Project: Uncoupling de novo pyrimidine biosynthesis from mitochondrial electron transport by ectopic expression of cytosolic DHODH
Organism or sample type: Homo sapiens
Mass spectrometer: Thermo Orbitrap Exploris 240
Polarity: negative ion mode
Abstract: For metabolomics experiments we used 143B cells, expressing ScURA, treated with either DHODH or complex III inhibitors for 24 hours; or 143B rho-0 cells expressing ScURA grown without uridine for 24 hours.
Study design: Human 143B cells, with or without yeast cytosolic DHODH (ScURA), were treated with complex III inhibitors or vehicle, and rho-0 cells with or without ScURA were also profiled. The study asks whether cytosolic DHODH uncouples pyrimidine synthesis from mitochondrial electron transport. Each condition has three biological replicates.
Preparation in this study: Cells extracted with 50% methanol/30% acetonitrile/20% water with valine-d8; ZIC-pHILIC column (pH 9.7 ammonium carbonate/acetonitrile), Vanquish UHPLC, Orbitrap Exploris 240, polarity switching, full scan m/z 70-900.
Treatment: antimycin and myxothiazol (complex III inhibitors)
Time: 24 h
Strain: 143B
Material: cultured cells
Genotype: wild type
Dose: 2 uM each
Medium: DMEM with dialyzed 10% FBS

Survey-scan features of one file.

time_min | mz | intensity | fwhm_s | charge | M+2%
13.80 | 88.040 | 1.4e5 | 10 | - | -
13.85 | 156.946 | 1.7e6 | 5 | - | -
13.85 | 214.937 | 6.8e5 | 98 | - | -
13.85 | 78.959 | 4.2e5 | 22 | - | -
13.85 | 234.936 | 2.6e5 | 17 | - | -
13.87 | 128.997 | 2.5e5 | 22 | - | -
13.88 | 746.812 | 3.3e5 | 37 | - | -
13.88 | 241.217 | 3.2e5 | 12 | - | -
13.88 | 249.885 | 2.6e5 | 16 | - | -
13.88 | 162.982 | 2.2e5 | 23 | - | -
13.88 | 113.024 | 1.3e5 | 6 | - | -
13.90 | 372.902 | 1.6e6 | 147 | - | -
13.90 | 570.848 | 8.3e5 | 23 | - | -
13.90 | 61.004 | 1.8e5 | 26 | - | -
13.90 | 89.043 | 1.6e5 | 12 | - | -
13.91 | 61.000 | 4.9e5 | 7 | - | -
13.93 | 60.009 | 7.6e5 | 82 | - | -
13.93 | 394.871 | 2.8e5 | 44 | - | -
13.93 | 410.849 | 1.7e5 | 11 | - | -
13.94 | 194.906 | 1.2e6 | 8 | - | -
13.94 | 185.118 | 2.6e5 | 52 | - | -
13.96 | 89.024 | 8.3e5 | 81 | - | -
13.96 | 257.240 | 2.9e5 | 58 | - | -
13.98 | 84.009 | 1.7e5 | 12 | - | -
13.98 | 199.134 | 1.2e5 | 8 | - | -
13.99 | 60.968 | 1.5e5 | 13 | - | -
14.01 | 61.000 | 5.3e5 | 12 | - | -
14.01 | 592.830 | 5.1e5 | 14 | - | -
14.01 | 143.071 | 1.8e5 | 24 | - | -
14.01 | 281.161 | 1.5e5 | 6 | - | -
14.02 | 394.884 | 1.0e6 | 22 | - | -
14.04 | 416.866 | 1.0e6 | 7 | - | -
14.04 | 614.812 | 4.8e5 | 7 | - | -
14.04 | 790.776 | 2.4e5 | 6 | - | -
14.04 | 82.030 | 1.6e5 | 23 | - | -
14.05 | 438.848 | 6.2e5 | 6 | - | -
14.05 | 636.794 | 4.9e5 | 5 | - | -
14.07 | 478.840 | 3.6e5 | 6 | - | -
14.07 | 680.759 | 2.1e5 | 5 | - | -
14.08 | 61.001 | 5.3e5 | 4 | - | -
14.08 | 531.794 | 4.3e5 | 5 | - | -
14.08 | 392.857 | 3.8e5 | 5 | - | -
14.08 | 399.848 | 3.4e5 | 5 | - | -
14.08 | 544.812 | 3.1e5 | 5 | - | -
14.08 | 566.794 | 2.8e5 | 4 | - | -
14.08 | 61.006 | 2.4e5 | 6 | - | -
14.08 | 61.005 | 2.0e5 | 21 | - | -
14.08 | 520.804 | 1.4e5 | 7 | - | -
14.10 | 194.906 | 1.3e6 | 4 | - | -
14.12 | 122.968 | 1.7e6 | 4 | - | -
14.12 | 340.880 | 8.4e5 | 5 | - | -
14.12 | 558.795 | 8.3e5 | 6 | - | -
14.12 | 472.827 | 6.3e5 | 5 | - | -
14.12 | 419.844 | 4.4e5 | 4 | - | -
14.12 | 346.866 | 3.5e5 | 6 | - | -
14.12 | 287.899 | 2.4e5 | 5 | - | -
14.12 | 68.996 | 1.9e5 | 8 | - | -
14.13 | 505.813 | 7.1e5 | 5 | - | -
14.13 | 98.967 | 7.0e5 | 126 | - | -
14.13 | 452.830 | 6.6e5 | 5 | - | -
14.13 | 521.823 | 5.7e5 | 4 | - | -
14.13 | 664.759 | 5.6e5 | 4 | - | -
14.13 | 578.791 | 2.9e5 | 5 | - | -
14.15 | 184.968 | 1.7e6 | 4 | - | -
14.15 | 393.863 | 1.3e6 | 6 | - | -
14.15 | 479.831 | 1.2e6 | 7 | - | -
14.15 | 691.760 | 8.7e5 | 6 | - | -
14.15 | 658.774 | 4.7e5 | 10 | - | -
14.15 | 700.759 | 4.5e5 | 9 | - | -
14.16 | 764.739 | 3.1e5 | 6 | - | -
14.18 | 771.403 | 5.3e5 | 4 | - | -
14.18 | 806.723 | 3.8e5 | 8 | - | -
14.18 | 749.413 | 3.7e5 | 6 | - | -
14.19 | 665.439 | 3.1e5 | 6 | - | -
14.21 | 236.931 | 1.1e6 | 15 | - | -
14.21 | 850.706 | 2.5e5 | 7 | - | -
14.22 | 78.959 | 3.7e5 | 14 | - | -
14.24 | 86.974 | 5.8e5 | 54 | - | -
14.24 | 298.905 | 3.7e5 | 14 | - | -
14.26 | 182.923 | 2.9e5 | 6 | - | -
14.26 | 83.724 | 2.6e5 | 5 | - | -
14.27 | 342.895 | 6.2e5 | 18 | - | -
14.27 | 218.920 | 4.2e5 | 21 | - | -
14.29 | 258.913 | 1.5e6 | 19 | - | -
14.29 | 100.217 | 3.3e5 | 7 | - | -
14.30 | 324.885 | 6.4e5 | 8 | - | -
14.30 | 797.724 | 5.1e5 | 19 | - | -
14.30 | 255.229 | 3.8e5 | 7 | - | -
14.30 | 73.976 | 3.6e5 | 7 | - | -
14.32 | 426.849 | 1.6e6 | 25 | - | -
14.32 | 286.890 | 1.2e6 | 14 | - | -
14.32 | 60.995 | 9.9e5 | 3 | - | -
14.32 | 364.877 | 8.6e5 | 21 | - | -
14.33 | 91.022 | 8.5e5 | 62 | - | -
14.33 | 207.953 | 6.9e5 | 29 | - | -
14.33 | 711.756 | 5.1e5 | 15 | - | -
14.33 | 83.724 | 4.4e5 | 13 | - | -
14.35 | 180.926 | 1.2e6 | 15 | - | -
14.35 | 430.848 | 1.0e6 | 31 | - | -
14.35 | 470.841 | 9.8e5 | 14 | - | -
